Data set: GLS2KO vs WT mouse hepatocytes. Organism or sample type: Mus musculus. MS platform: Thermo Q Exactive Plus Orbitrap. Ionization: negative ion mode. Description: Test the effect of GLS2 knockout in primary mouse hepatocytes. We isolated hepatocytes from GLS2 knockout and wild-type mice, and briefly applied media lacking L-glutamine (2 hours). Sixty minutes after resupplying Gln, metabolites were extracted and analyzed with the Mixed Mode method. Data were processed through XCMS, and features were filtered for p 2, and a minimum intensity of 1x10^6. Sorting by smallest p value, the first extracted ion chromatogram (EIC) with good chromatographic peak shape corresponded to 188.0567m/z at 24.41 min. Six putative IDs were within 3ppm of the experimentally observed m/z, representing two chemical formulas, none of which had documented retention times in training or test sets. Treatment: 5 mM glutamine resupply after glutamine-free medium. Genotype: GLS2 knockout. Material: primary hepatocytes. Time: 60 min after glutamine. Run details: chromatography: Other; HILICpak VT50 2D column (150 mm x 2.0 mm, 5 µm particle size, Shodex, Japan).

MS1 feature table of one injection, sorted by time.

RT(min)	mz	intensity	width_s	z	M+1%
4.92	126.924	5.7e4	4	-	-
4.93	126.759	1.1e5	6	-	-
4.93	113.108	6.3e4	10	-	-
4.93	126.885	6.1e4	9	-	-
4.95	126.925	9.2e4	4	-	-
4.95	126.760	7.5e4	4	-	-
4.96	126.926	6.0e4	4	-	-
4.97	65.014	3.7e5	59	-	-
4.97	68.014	2.0e5	60	-	-
4.97	126.885	9.2e4	4	-	-
4.97	126.924	8.3e4	4	-	-
4.99	126.214	6.6e4	12	-	-
4.99	96.960	6.4e4	33	-	-
5.02	110.036	1.8e5	102	-	-
5.02	112.052	1.0e5	94	-	-
5.03	82.030	6.7e4	37	-	-
5.05	126.759	3.6e5	11	-	-
5.06	127.052	1.3e5	12	-	-
5.06	91.030	7.1e4	20	-	-
5.08	126.858	6.3e4	15	-	-
5.08	190.885	5.5e4	59	-	-
5.11	242.176	8.9e4	12	1	16
5.11	126.884	5.1e4	4	-	-
5.12	127.051	3.7e5	9	-	-
5.17	101.024	2.5e5	164	-	-
5.17	110.036	1.4e5	71	-	-
5.17	217.836	1.1e5	97	-	-
5.17	187.109	7.3e4	27	-	-
5.18	91.004	3.1e5	104	-	-
5.18	215.838	2.6e5	102	-	-
5.18	270.812	1.6e5	24	-	-
5.18	158.082	8.7e4	44	-	-
5.18	356.897	5.0e4	24	-	-
5.18	323.972	4.9e4	31	-	-
5.20	114.936	3.4e5	81	1	3
5.20	316.739	3.0e5	26	-	-
5.20	170.044	9.7e4	133	-	-
5.20	198.075	8.1e4	24	-	-
5.20	300.922	6.3e4	24	-	-
5.21	318.738	1.3e5	24	-	-
